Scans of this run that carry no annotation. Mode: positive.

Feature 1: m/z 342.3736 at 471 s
57.0706 (3), 58.0660 (24), 59.0611 (2), 62.0607 (2), 66.9207 (1), 69.0003 (1), 69.0702 (2), 81.0705 (2), 85.1018 (2), 91.9304 (9), 95.0864 (3), 112.1008 (2), 283.2619 (2), 301.1067 (3), 301.1415 (100), 301.1672 (2), 302.1447 (22), 342.3734 (43)

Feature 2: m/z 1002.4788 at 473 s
71.0735 (1), 86.0971 (27), 91.9302 (15), 98.9848 (3), 104.1074 (4), 113.9874 (2), 125.0001 (13), 163.0036 (2), 184.0737 (100), 185.0770 (8), 198.0888 (3), 662.7992 (2), 1002.4808 (24)

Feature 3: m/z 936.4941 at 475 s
86.0971 (25), 87.1006 (1), 91.9310 (6), 95.0864 (1), 104.1079 (2), 111.0388 (1), 125.0003 (12), 184.0737 (100), 185.0779 (5), 198.0885 (1), 246.8541 (1), 624.2841 (1), 663.3474 (1), 878.5215 (3), 900.5120 (2), 936.4929 (15)

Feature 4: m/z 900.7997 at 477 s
63.0122 (3), 86.0973 (30), 91.9269 (10), 91.9332 (31), 124.9999 (9), 133.0041 (5), 146.9817 (6), 163.9632 (5), 184.0735 (100), 185.0753 (5), 266.7144 (4), 317.7670 (5), 438.4973 (5), 509.0364 (5), 643.4921 (8), 688.7455 (5)

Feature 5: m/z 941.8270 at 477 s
71.0735 (4), 86.0972 (23), 91.9324 (5), 98.9845 (4), 115.9583 (3), 125.0000 (14), 184.0737 (100), 185.0783 (4), 224.1834 (3), 361.9051 (4), 391.9153 (3), 719.6272 (3)

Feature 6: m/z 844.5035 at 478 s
59.0610 (1), 60.0815 (4), 71.0737 (1), 86.0971 (23), 91.9275 (3), 91.9334 (5), 104.1076 (2), 125.0003 (14), 184.0736 (100), 185.0769 (1), 256.8111 (1), 317.0628 (1), 549.6761 (1), 844.5030 (18)

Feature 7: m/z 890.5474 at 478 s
66.8838 (1), 67.0997 (1), 73.0292 (2), 86.0971 (16), 91.9331 (9), 112.1334 (1), 124.9999 (10), 184.0735 (100), 185.0777 (3), 228.9533 (2), 540.5529 (2), 544.9523 (2), 869.4808 (2), 872.6819 (2), 890.5377 (13)

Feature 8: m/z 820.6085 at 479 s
58.9977 (2), 60.0816 (2), 86.0971 (19), 91.9306 (4), 125.0002 (11), 184.0737 (100), 458.9315 (3), 466.0285 (3), 784.5793 (4), 802.5873 (4)

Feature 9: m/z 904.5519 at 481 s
86.0972 (20), 91.9282 (9), 91.9345 (4), 91.9761 (1), 125.0003 (14), 184.0737 (100), 185.0770 (8), 196.2296 (1), 510.2519 (2)

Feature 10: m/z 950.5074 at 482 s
71.0737 (3), 86.0971 (25), 87.1003 (1), 91.9329 (7), 125.0002 (13), 184.0737 (100), 185.0770 (6), 185.8244 (1), 198.0891 (2), 516.4061 (2), 557.4219 (1), 904.5040 (1), 913.5188 (1), 914.5237 (2), 950.5063 (21)

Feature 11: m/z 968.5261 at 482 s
71.0737 (2), 86.0971 (24), 91.9307 (3), 98.9846 (1), 104.1077 (2), 125.0001 (14), 184.0736 (100), 185.0773 (4), 690.8627 (1), 779.7106 (1), 795.7316 (1), 932.5206 (2), 968.5254 (12)

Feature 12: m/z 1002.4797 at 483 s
86.0971 (29), 91.9326 (10), 98.9847 (2), 104.1076 (2), 125.0002 (15), 184.0737 (100), 185.0762 (4), 320.3698 (2), 712.1240 (2), 1002.4763 (26)

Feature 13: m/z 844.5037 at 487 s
59.0611 (1), 60.0816 (2), 86.0971 (24), 91.9293 (7), 104.1072 (1), 125.0002 (11), 170.9709 (1), 184.0735 (100), 185.0772 (4), 378.7135 (1), 425.0214 (1), 844.5020 (16)

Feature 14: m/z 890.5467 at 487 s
71.0737 (1), 73.0290 (1), 80.9487 (1), 86.0972 (18), 91.9302 (2), 125.0003 (11), 161.9598 (1), 172.8477 (1), 184.0737 (100), 185.0780 (3), 198.0897 (3), 355.3178 (1), 890.5344 (8)

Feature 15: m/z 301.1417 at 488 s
66.9746 (1), 73.9152 (1), 91.9323 (2), 102.0921 (2), 106.0657 (8), 171.1965 (2), 207.8590 (1), 248.7363 (2), 283.7980 (2), 301.1416 (100)

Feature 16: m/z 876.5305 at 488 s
71.0738 (1), 86.0971 (19), 89.0606 (1), 91.9300 (6), 104.1072 (1), 125.0001 (11), 184.0737 (100), 185.0775 (2), 349.2807 (1), 522.0748 (1), 876.5256 (15)

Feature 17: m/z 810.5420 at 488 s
59.0612 (2), 60.0816 (2), 86.0970 (19), 91.9294 (8), 119.1243 (1), 125.0002 (11), 184.0737 (100), 185.0776 (1), 303.1323 (1), 428.4182 (1), 783.8282 (2), 810.5409 (8)

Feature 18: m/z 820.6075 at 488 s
60.0818 (2), 86.0970 (17), 91.9288 (6), 125.0002 (10), 127.1637 (1), 184.0737 (100), 185.0766 (2), 339.7688 (1), 377.7418 (1), 432.2102 (1), 518.5687 (1), 756.5543 (6), 757.5464 (2), 788.5740 (5), 802.5833 (2)

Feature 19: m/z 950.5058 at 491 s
70.9249 (1), 71.0739 (1), 86.0971 (27), 87.9891 (1), 91.9332 (5), 124.9998 (11), 184.0735 (100), 185.0771 (6), 198.0898 (5), 204.0283 (1), 317.8624 (1), 413.9883 (1), 447.0242 (1), 556.6345 (1), 681.5046 (2), 874.5191 (2), 913.5026 (2), 914.5269 (3), 950.5062 (24)

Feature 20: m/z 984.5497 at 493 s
71.0737 (3), 86.0972 (20), 87.1003 (1), 91.9274 (1), 91.9329 (2), 98.9847 (1), 104.1076 (3), 125.0003 (12), 184.0737 (100), 185.0769 (6), 259.1693 (1), 984.5504 (17)

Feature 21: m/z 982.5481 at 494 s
71.0739 (3), 86.0971 (24), 91.9316 (4), 98.9848 (1), 125.0002 (14), 184.0736 (100), 185.0768 (3), 982.5522 (16)

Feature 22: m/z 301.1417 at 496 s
85.9716 (2), 91.9282 (4), 91.9331 (4), 92.0084 (2), 93.0581 (2), 102.0915 (4), 106.0657 (10), 120.0197 (2), 217.1303 (2), 275.6921 (2), 301.1417 (100)

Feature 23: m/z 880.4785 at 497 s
86.0971 (20), 91.9316 (8), 125.0001 (11), 184.0737 (100), 185.0777 (6), 880.4769 (13)

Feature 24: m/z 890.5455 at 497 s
71.0738 (2), 86.0971 (15), 91.9317 (9), 104.1072 (1), 125.0001 (11), 165.9050 (1), 184.0737 (100), 185.0771 (2), 192.1198 (1), 275.7617 (1), 781.5490 (1), 884.8863 (1), 890.5462 (15)

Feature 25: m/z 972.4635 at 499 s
71.0738 (1), 86.0972 (22), 91.9310 (10), 98.9849 (2), 104.1073 (1), 107.8502 (1), 125.0002 (14), 184.0737 (100), 185.0768 (7), 198.0892 (1), 304.0452 (2), 470.9909 (1), 489.2127 (1), 522.1595 (1), 604.7976 (1), 605.9387 (1), 627.8524 (1), 645.8610 (1), 667.5142 (1), 756.8782 (1), 907.2141 (1), 972.4629 (13)

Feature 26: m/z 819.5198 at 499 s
59.0614 (3), 60.0817 (3), 68.9023 (2), 86.0970 (15), 89.0609 (2), 91.9286 (14), 91.9350 (6), 104.1075 (2), 125.0000 (11), 147.0525 (2), 154.1170 (2), 184.0736 (100), 187.9618 (2), 218.7484 (2), 230.8230 (2), 473.7534 (2), 729.6684 (2), 775.7906 (2), 801.5026 (7)

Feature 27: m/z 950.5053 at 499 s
71.0738 (3), 86.0972 (28), 87.1004 (1), 91.9300 (3), 98.9846 (1), 104.1075 (1), 125.0001 (14), 184.0736 (100), 185.0776 (7), 198.0891 (6), 912.5285 (2), 913.5190 (1), 914.5229 (3), 950.5029 (28)

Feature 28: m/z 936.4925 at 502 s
71.0736 (2), 86.0971 (24), 90.9512 (1), 91.9316 (1), 125.0000 (11), 184.0736 (100), 185.0770 (7), 396.6521 (1), 408.1246 (1), 427.8712 (1), 501.0576 (1), 681.5009 (2), 878.5182 (4), 900.5271 (2), 936.4934 (14)

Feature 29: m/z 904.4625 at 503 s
71.0737 (6), 71.0862 (1), 81.0708 (1), 86.0971 (36), 91.9303 (5), 95.0860 (1), 104.1074 (2), 109.1016 (1), 125.0001 (11), 146.9820 (21), 184.0736 (100), 185.0769 (4), 504.8342 (1), 611.4647 (19), 612.4692 (8), 616.1002 (1), 647.4450 (2), 845.3751 (4)

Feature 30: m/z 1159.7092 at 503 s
86.0971 (7), 91.9295 (10), 111.0320 (1), 125.0004 (2), 128.8490 (2), 128.8597 (4), 128.9704 (2), 163.1123 (2), 184.0735 (16), 219.1746 (10), 229.1347 (1), 259.1689 (1), 301.1779 (1), 318.9626 (1), 369.2059 (2), 427.2512 (1), 462.7237 (1), 509.0564 (1), 575.3330 (1), 647.3586 (2), 658.1089 (1), 703.4248 (1), 881.5172 (4), 1159.7058 (100)

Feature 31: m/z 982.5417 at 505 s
71.0739 (3), 86.0971 (21), 98.9848 (2), 104.1076 (2), 125.0001 (13), 184.0737 (100), 185.0775 (5), 198.0887 (2), 259.1693 (2), 946.5594 (3), 982.5496 (12)

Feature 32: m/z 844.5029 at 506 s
59.0612 (3), 60.0817 (4), 86.0972 (23), 91.9313 (4), 104.1075 (3), 125.0001 (10), 146.9819 (2), 184.0737 (100), 185.0776 (3), 844.5004 (15)

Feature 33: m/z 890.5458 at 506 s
71.0738 (1), 86.0971 (19), 91.9283 (4), 91.9346 (1), 98.9852 (1), 104.1077 (1), 125.0001 (11), 184.0736 (100), 185.0773 (4), 671.5180 (3), 672.5184 (1), 890.5509 (12)

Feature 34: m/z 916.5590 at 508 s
86.0971 (21), 91.9305 (1), 104.1076 (3), 124.9999 (11), 146.9816 (1), 184.0737 (100), 185.0775 (3), 848.5450 (3), 880.5673 (2), 916.5690 (6)

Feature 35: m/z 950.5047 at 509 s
71.0738 (3), 86.0971 (29), 87.1003 (1), 91.9265 (1), 91.9319 (5), 104.1077 (1), 125.0000 (13), 139.0157 (1), 184.0736 (100), 185.0778 (6), 198.0895 (5), 912.5230 (1), 913.5193 (1), 914.5331 (5), 915.5264 (1), 950.5062 (23)

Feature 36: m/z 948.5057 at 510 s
71.0736 (1), 85.1177 (1), 86.0971 (26), 91.9274 (2), 91.9328 (3), 104.1077 (2), 109.0628 (1), 125.0001 (13), 140.0672 (1), 184.0495 (1), 184.0737 (100), 185.0775 (4), 198.0890 (7), 912.5287 (8), 948.5029 (24)

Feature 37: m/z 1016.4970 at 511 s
71.0738 (2), 86.0971 (30), 87.1006 (2), 91.9324 (2), 98.9852 (2), 104.1077 (3), 125.0004 (16), 139.0156 (2), 184.0736 (100), 185.0772 (5), 198.0895 (7), 203.1076 (8), 204.1101 (1), 259.1694 (27), 260.1726 (8), 718.8517 (2), 1016.4931 (33)

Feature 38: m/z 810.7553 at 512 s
57.0708 (3), 60.0816 (2), 71.0862 (2), 85.1017 (2), 86.0971 (10), 125.0001 (5), 184.0736 (58), 185.0768 (2), 340.3940 (100), 341.3975 (16)

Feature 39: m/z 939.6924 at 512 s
66.9695 (1), 86.0969 (23), 88.1127 (2), 90.0121 (1), 91.9324 (11), 113.8657 (1), 125.0002 (14), 127.1120 (2), 184.0737 (100), 185.0775 (3), 279.3252 (2), 327.2525 (7), 329.1719 (2), 347.3242 (2), 349.2351 (5), 469.3293 (63), 470.3316 (9), 480.7050 (2), 493.3510 (50), 494.3540 (10)

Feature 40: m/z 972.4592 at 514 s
68.9953 (1), 71.0736 (2), 86.0971 (24), 87.1003 (1), 91.9303 (5), 125.0004 (13), 184.0737 (100), 185.0774 (5), 198.0898 (1), 260.2449 (1), 936.4896 (1), 972.4642 (12)

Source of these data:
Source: Homo sapiens
Instrument: Q-Exactive
Preparation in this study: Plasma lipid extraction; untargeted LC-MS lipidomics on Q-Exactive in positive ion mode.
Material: plasma
Method: positive mode LC-MS, Q-Exactive
Clinical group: early-stage lung cancer
Study: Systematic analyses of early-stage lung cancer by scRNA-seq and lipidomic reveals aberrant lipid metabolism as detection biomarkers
